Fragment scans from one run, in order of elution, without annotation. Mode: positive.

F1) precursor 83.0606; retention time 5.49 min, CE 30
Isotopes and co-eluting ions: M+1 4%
56.050; 2.3
83.061; 100.0

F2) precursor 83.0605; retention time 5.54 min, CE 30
56.050; 2.0
83.061; 100.0

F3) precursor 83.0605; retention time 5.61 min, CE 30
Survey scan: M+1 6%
56.050; 1.9
83.061; 100.0

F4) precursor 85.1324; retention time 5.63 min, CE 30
66.116; 47.7
68.130; 100.0
85.132; 47.5

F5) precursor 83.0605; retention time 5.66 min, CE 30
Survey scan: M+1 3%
56.050; 2.2
83.061; 100.0

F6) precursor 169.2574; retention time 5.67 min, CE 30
81.070; 18.8
85.120; 20.3
109.065; 100.0

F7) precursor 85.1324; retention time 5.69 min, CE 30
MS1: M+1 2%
66.116; 47.2
68.130; 100.0
85.132; 45.5

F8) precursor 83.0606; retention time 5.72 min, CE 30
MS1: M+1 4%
56.050; 2.2
83.061; 100.0

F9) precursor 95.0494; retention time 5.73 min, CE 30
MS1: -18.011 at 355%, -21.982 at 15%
67.054; 12.5
95.049; 100.0

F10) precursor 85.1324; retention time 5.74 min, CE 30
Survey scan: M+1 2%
66.116; 47.6
68.130; 100.0
85.132; 45.6

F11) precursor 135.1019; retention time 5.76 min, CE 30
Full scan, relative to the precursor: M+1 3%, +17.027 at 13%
56.862; 100.0

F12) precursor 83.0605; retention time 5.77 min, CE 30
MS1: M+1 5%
56.050; 2.1
83.061; 100.0

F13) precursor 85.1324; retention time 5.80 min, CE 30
66.116; 46.7
68.130; 100.0
85.132; 42.0

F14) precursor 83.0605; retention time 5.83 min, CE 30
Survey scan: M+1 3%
56.050; 2.0
83.061; 100.0

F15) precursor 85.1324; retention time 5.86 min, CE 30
66.116; 48.4
68.130; 100.0
85.132; 41.2

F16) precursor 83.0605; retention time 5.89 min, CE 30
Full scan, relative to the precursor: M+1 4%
56.050; 2.3
83.061; 100.0

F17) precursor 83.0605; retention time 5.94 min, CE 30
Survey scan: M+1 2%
56.050; 2.1
83.061; 100.0

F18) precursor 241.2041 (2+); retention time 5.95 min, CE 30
58.065; 100.0
81.070; 11.8
84.081; 5.9
123.117; 30.5
140.144; 8.6
241.204; 63.9
342.265; 62.2
343.269; 5.7

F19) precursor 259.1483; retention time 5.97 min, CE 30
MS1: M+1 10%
58.197; 18.8
61.388; 18.6
115.555; 20.2
197.430; 100.0
216.097; 22.3
228.786; 21.5

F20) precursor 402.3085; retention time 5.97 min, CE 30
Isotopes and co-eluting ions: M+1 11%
59.061; 100.0
197.005; 7.6

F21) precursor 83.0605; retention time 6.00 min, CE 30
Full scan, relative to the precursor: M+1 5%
56.050; 1.8
83.061; 100.0

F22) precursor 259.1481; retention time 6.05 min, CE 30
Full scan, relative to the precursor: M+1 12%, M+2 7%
148.806; 53.6
221.093; 56.1
226.756; 54.2
259.145; 100.0

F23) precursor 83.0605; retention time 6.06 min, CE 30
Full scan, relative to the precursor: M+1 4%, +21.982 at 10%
56.050; 1.8
83.061; 100.0

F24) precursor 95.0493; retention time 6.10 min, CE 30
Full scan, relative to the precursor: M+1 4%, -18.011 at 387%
67.055; 11.7
95.049; 100.0

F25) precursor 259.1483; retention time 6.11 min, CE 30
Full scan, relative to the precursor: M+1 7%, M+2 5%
70.050; 92.5
185.680; 100.0

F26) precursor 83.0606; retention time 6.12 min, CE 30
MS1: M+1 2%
56.050; 2.4
83.061; 100.0

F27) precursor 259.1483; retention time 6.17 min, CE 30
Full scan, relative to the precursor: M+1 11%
50.800; 54.4
97.029; 100.0
112.254; 65.4
120.522; 57.5
158.850; 50.6

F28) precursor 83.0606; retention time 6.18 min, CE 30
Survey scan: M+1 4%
56.050; 2.0
83.061; 100.0

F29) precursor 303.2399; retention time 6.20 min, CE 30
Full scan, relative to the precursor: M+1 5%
59.061; 100.0
180.102; 4.0

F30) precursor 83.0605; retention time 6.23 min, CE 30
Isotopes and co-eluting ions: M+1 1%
56.050; 2.1
83.061; 100.0

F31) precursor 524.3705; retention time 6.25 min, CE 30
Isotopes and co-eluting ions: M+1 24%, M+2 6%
59.061; 100.0

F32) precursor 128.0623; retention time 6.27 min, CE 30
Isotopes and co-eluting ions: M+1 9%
50.995; 1.0
67.425; 1.1
128.062; 100.0

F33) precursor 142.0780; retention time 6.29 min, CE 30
85.102; 2.3
86.097; 14.3
89.985; 2.2
96.052; 12.0
142.078; 100.0

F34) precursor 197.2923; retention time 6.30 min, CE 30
155.086; 100.0
169.101; 62.3
182.109; 66.5

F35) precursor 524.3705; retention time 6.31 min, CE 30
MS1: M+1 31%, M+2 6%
59.061; 100.0

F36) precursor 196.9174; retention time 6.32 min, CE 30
197.133; 4.7
197.174; 100.0
197.216; 0.9

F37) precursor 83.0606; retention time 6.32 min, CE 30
56.050; 1.8
83.061; 100.0

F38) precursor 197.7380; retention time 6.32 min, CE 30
83.086; 100.0
97.101; 54.8

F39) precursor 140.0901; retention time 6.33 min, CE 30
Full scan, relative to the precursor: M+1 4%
96.045; 1.3
97.084; 8.2
113.079; 2.8
140.090; 100.0

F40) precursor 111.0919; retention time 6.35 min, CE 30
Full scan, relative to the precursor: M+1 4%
70.065; 22.6
111.092; 100.0

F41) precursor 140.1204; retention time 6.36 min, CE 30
95.069; 6.3
97.084; 100.0
113.079; 32.3

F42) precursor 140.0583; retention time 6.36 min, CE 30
97.084; 100.0
113.079; 33.6

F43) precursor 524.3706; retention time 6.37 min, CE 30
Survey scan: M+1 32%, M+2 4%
59.061; 100.0

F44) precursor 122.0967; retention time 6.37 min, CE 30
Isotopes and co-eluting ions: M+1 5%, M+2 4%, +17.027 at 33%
79.055; 1.3
122.097; 100.0

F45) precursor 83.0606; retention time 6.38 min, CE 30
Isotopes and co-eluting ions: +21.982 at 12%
56.050; 1.7
83.061; 100.0

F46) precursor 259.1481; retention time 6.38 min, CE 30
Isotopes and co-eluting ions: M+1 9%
52.066; 92.6
53.466; 85.0
55.760; 74.0
73.506; 91.5
73.741; 78.2
77.759; 84.6
90.079; 85.7
133.588; 82.1
171.523; 100.0

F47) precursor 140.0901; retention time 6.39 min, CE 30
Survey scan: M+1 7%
97.084; 7.9
113.079; 2.5
140.090; 100.0

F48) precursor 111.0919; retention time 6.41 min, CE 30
70.065; 23.2
111.092; 100.0

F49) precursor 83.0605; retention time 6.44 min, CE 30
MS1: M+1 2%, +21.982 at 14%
56.050; 2.0
83.061; 100.0

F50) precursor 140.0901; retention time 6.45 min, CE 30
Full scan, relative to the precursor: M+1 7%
97.084; 8.3
113.079; 2.5
140.090; 100.0

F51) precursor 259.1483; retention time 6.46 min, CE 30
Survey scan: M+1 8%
54.920; 84.7
57.071; 92.9
146.027; 100.0

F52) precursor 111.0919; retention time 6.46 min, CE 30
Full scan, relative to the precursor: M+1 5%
70.065; 23.3
111.092; 100.0

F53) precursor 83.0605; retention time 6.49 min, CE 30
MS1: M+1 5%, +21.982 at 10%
56.050; 2.4
83.061; 100.0

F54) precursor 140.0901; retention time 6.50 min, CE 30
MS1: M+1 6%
97.084; 7.7
113.079; 2.8
140.090; 100.0

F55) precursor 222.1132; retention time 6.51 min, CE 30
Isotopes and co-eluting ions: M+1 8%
62.020; 0.8
222.113; 100.0

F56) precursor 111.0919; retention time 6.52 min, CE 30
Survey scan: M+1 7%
70.065; 23.2
111.092; 100.0

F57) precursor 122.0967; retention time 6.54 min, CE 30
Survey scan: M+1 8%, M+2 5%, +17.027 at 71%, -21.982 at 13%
79.054; 1.2
122.097; 100.0

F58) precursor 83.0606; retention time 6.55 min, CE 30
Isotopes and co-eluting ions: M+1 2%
56.050; 2.4
83.061; 100.0

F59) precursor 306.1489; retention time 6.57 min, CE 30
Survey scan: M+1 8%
52.915; 60.2
72.883; 60.6
82.981; 56.7
105.902; 64.3
130.838; 50.4
150.058; 65.1
167.082; 87.4
261.090; 86.2
304.175; 100.0

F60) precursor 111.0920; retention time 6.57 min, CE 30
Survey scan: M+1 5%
70.065; 22.5
111.092; 100.0

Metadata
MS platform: Thermo Q Exactive Plus Orbitrap
Study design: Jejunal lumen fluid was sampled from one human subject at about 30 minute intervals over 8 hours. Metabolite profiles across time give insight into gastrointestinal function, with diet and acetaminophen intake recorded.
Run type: pooled QC
Method: HILIC, positive mode
Run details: material: Jejunum
Dataset: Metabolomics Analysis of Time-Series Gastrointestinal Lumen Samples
